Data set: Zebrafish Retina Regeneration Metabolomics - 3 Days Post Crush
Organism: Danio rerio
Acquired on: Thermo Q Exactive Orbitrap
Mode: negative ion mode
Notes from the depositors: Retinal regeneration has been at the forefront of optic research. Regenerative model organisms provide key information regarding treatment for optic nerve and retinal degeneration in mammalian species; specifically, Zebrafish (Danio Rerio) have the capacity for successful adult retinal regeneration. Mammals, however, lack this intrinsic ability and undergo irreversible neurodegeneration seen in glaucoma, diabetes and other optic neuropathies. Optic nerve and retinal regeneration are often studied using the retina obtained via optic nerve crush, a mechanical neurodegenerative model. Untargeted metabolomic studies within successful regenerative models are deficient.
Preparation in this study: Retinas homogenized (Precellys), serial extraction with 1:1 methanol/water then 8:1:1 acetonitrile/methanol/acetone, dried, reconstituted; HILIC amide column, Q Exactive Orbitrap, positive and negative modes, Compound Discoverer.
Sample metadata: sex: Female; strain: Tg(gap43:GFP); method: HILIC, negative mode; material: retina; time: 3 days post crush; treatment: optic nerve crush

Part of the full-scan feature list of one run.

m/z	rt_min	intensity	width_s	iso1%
447.849	6.17	2.2e4	8	-
435.862	6.19	1.0e5	90	-
316.925	6.19	5.8e4	39	-
654.810	6.19	4.8e4	95	-
452.927	6.19	3.9e4	51	-
516.865	6.19	3.2e4	7	-
186.158	6.19	2.9e4	30	-
119.946	6.20	1.4e5	61	-
92.927	6.20	3.1e4	10	-
119.932	6.20	3.1e4	12	-
247.171	6.22	3.3e4	43	-
408.871	6.22	2.8e4	21	-
174.040	6.24	3.0e4	13	-
132.029	6.24	2.8e4	12	-
496.891	6.24	2.6e4	16	-
142.040	6.24	2.4e4	8	-
143.034	6.26	3.2e4	37	-
134.024	6.26	3.0e4	19	-
129.018	6.27	1.3e5	203	-
436.859	6.27	7.7e4	90	-
132.953	6.27	5.4e4	9	-
392.852	6.27	4.9e4	106	-
119.036	6.27	3.3e4	10	-
158.090	6.27	2.8e4	16	-
468.838	6.27	2.6e4	10	-
149.060	6.29	2.7e4	23	-
452.819	6.29	2.5e4	7	-
172.105	6.29	2.5e4	5	-
139.051	6.29	2.4e4	9	-
99.925	6.31	1.1e5	10	-
211.919	6.31	2.9e4	14	-
144.020	6.31	2.8e4	9	-
269.249	6.31	2.5e4	15	-
130.095	6.31	2.5e4	21	-
152.986	6.33	2.5e5	3	-
121.943	6.33	6.8e4	28	-
213.015	6.33	4.9e4	122	-
136.862	6.33	4.8e4	14	-
175.024	6.33	3.3e4	28	-
550.770	6.33	3.2e4	19	-
132.953	6.34	6.4e4	9	-
316.983	6.34	4.2e4	112	-
240.969	6.34	3.4e4	8	-
450.822	6.34	3.2e4	9	-
586.771	6.36	3.2e4	12	-
134.865	6.38	7.7e4	109	-
153.030	6.38	2.7e4	16	-
211.931	6.40	1.0e5	50	-
183.934	6.40	3.8e4	45	-
234.983	6.40	2.9e4	25	-
367.887	6.40	2.8e4	9	-
534.822	6.41	4.9e4	104	-
197.903	6.41	3.2e4	36	-
128.017	6.41	2.5e4	9	-
392.906	6.43	2.3e5	111	-
334.939	6.43	1.9e5	118	-
512.840	6.43	1.4e5	103	-
494.829	6.43	8.8e4	75	-
332.885	6.43	7.8e4	108	-
271.999	6.43	5.4e4	103	-
232.930	6.43	4.4e4	39	-
134.046	6.43	2.9e4	31	-
336.936	6.43	2.8e4	31	-
270.004	6.45	1.1e5	213	-
161.045	6.45	8.1e4	19	-
147.029	6.45	8.1e4	29	-
172.953	6.45	5.1e4	24	-
191.984	6.45	2.8e4	13	-
233.929	6.45	2.6e4	27	-
146.035	6.45	2.6e4	6	-
74.032	6.45	2.4e4	10	-
394.906	6.47	5.1e4	35	-
175.954	6.47	2.9e4	42	-
470.829	6.48	8.2e4	103	-
132.953	6.48	5.7e4	10	-
426.844	6.48	4.5e4	133	-
179.056	6.48	4.2e4	10	-
347.879	6.48	2.4e4	5	-
328.960	6.50	4.2e4	107	-
219.007	6.50	3.1e4	25	-
221.082	6.50	2.5e4	9	-
145.013	6.52	5.6e4	36	-
337.949	6.52	4.6e4	96	-
152.986	6.52	4.1e4	20	-
395.919	6.52	2.7e4	16	-
413.930	6.54	7.0e4	113	-
172.961	6.54	4.8e4	18	-
217.046	6.54	4.6e4	5	-
133.040	6.54	2.7e4	32	-
371.923	6.55	7.2e4	119	-
513.839	6.55	4.7e4	101	-
319.028	6.55	3.8e4	7	-
147.092	6.55	3.0e4	9	-
161.108	6.55	2.7e4	12	-
333.859	6.55	2.4e4	6	-
194.111	6.57	4.5e4	411	-
250.982	6.59	9.0e4	105	-
130.050	6.59	4.4e4	19	-
294.950	6.59	3.2e4	10	-
405.109	6.59	3.1e4	8	-
